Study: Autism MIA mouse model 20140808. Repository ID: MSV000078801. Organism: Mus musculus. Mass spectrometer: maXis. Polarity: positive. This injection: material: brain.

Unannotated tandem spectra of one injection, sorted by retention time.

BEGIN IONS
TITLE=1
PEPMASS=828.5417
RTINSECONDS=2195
71.9726 31
133.0848 28
145.1232 30
146.9799 94
159.1411 25
167.1151 27
184.0744 100
192.7751 37
201.1523 25
219.1647 35
227.1549 35
249.1637 28
270.7026 25
307.1996 30
307.7401 33
337.2531 27
340.2175 29
345.2202 34
352.7161 35
365.2007 25
375.8989 31
403.2503 30
409.2903 26
421.2218 27
425.3593 29
442.2813 33
480.8275 29
517.2916 25
532.2182 31
551.5101 25
572.4720 35
578.8698 28
647.5064 60
649.5206 49
650.5219 31
753.5545 27
END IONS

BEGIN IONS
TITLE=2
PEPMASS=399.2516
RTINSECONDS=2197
98.9781 31
103.0469 38
123.9815 26
143.0086 33
155.1032 28
168.0546 42
168.9891 35
173.1189 31
184.0713 44
199.0719 85
201.8042 31
220.2050 36
221.9790 37
243.0961 31
251.2648 48
253.2639 41
255.1344 42
264.2710 53
290.3255 32
299.1568 100
300.1550 31
325.1702 36
327.2245 31
339.0997 31
339.2608 26
352.2904 26
359.1535 30
364.2816 36
389.2622 27
397.2155 45
397.2512 27
397.2857 42
397.3017 31
397.3151 35
397.3305 35
399.2474 92
END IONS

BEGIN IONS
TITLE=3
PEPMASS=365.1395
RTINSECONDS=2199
131.0997 36
158.9651 47
184.0726 78
185.0737 34
185.1061 31
205.1429 26
226.9453 44
233.8904 10
262.2538 33
264.2678 100
265.2830 41
282.2746 49
283.9274 36
285.0845 26
286.2541 46
300.8688 14
302.8692 30
321.2168 44
333.1287 28
346.1965 35
359.2669 30
END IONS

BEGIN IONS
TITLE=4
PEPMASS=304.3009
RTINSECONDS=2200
91.0543 89
137.0069 100
141.0725 94
142.9778 72
175.1184 67
205.9068 78
212.2349 24
213.2384 59
243.2080 48
END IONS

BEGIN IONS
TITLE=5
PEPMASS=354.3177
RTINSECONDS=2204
97.0391 43
101.0563 37
104.1053 24
108.9444 37
114.0802 36
123.0401 59
123.1394 14
124.9976 49
129.0675 43
147.0869 48
150.9805 30
166.0551 35
177.0815 44
184.0719 40
184.0931 45
186.0703 48
202.0303 40
222.9043 18
226.2148 43
262.2600 26
264.2675 47
265.2679 15
267.2913 30
285.7831 23
289.1714 27
295.2762 31
307.2449 27
311.2733 31
312.1826 26
313.2902 80
320.8531 46
331.2952 100
332.2930 25
341.2195 34
349.2961 17
352.2606 43
END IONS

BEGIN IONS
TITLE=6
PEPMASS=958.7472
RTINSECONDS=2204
160.9094 11
285.1984 11
294.2009 10
305.1363 10
311.1540 8
321.1357 16
337.2238 9
395.2325 16
405.9140 13
421.2321 100
421.3188 8
422.2354 48
424.2568 9
425.2444 10
425.2978 8
462.1841 10
490.3930 8
571.4875 13
618.7302 8
683.3176 9
693.5488 9
700.4153 8
701.0680 10
752.5241 13
752.5995 12
753.5410 13
754.5388 14
755.5973 9
783.5414 9
795.5934 9
818.4824 10
822.5099 16
832.6744 8
849.7512 11
875.5295 9
928.7264 9
END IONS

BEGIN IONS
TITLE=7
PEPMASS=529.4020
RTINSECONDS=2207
103.0792 36
135.0033 27
149.1245 36
287.2371 27
322.8795 21
341.3116 30
342.1899 22
359.2289 17
360.3265 32
367.3090 24
371.2792 36
465.1772 19
465.3616 20
467.2423 29
472.7689 27
492.2178 22
492.3104 10
526.2805 10
526.3124 31
526.8143 25
527.3119 19
529.4073 100
END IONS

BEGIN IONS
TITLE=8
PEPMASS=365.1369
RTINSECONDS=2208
115.9869 21
125.0045 18
158.9682 25
184.0693 42
185.0764 27
191.0372 19
200.0654 20
200.1301 7
223.2253 19
262.2737 21
264.2672 62
265.8242 26
284.2962 23
300.8724 26
301.8873 16
323.7201 25
345.1060 4
362.2447 25
363.2430 32
363.2884 17
365.1349 100
END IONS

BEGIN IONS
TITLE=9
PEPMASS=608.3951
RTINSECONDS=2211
147.1087 19
158.9631 23
169.1211 25
177.1266 23
184.0723 61
184.1281 22
191.1250 22
206.1380 23
220.1550 23
226.9543 15
252.2746 15
255.2363 23
256.2316 16
264.2670 18
268.2058 16
276.9281 22
282.2746 16
282.2980 15
307.2068 22
341.8739 29
348.3531 16
367.2711 18
405.2296 15
408.8924 23
413.2141 22
459.2651 24
474.9399 22
561.8365 23
578.3441 22
604.8220 15
605.2567 16
605.3594 19
605.4187 28
606.3712 22
606.8875 29
608.3953 100
END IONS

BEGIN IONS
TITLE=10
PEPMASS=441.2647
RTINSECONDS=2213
124.0082 6
181.1185 15
215.1796 17
243.2173 15
257.8926 17
334.2947 11
357.1556 14
363.9253 2
369.2898 10
371.1761 13
372.3646 9
389.1645 11
398.1676 14
402.3247 12
409.3469 17
423.2339 15
424.2203 14
438.2554 11
439.2550 14
439.3323 10
439.5009 15
441.2648 100
END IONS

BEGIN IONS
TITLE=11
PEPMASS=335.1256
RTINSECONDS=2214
69.0095 8
104.1013 17
158.9606 17
223.9924 12
240.2617 22
264.1765 23
276.7164 21
329.2530 13
332.2655 13
332.3198 11
333.2281 16
333.3327 32
335.1248 100
END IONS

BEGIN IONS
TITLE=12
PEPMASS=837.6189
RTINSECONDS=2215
117.0730 7
133.0788 7
138.9128 7
156.1427 7
179.1702 8
181.0114 7
183.1203 7
184.0738 100
191.1295 8
201.1637 7
211.1384 7
219.1736 7
241.1872 7
259.1651 7
291.6928 9
296.1758 7
303.1945 7
313.1920 9
322.2155 8
340.8893 7
393.9018 8
395.2526 8
409.2504 8
434.2765 8
435.2758 8
486.3024 8
487.0701 7
489.1745 7
654.6150 7
699.5352 14
820.5096 7
833.5970 8
834.6048 11
835.6180 7
836.0698 9
837.6113 15
END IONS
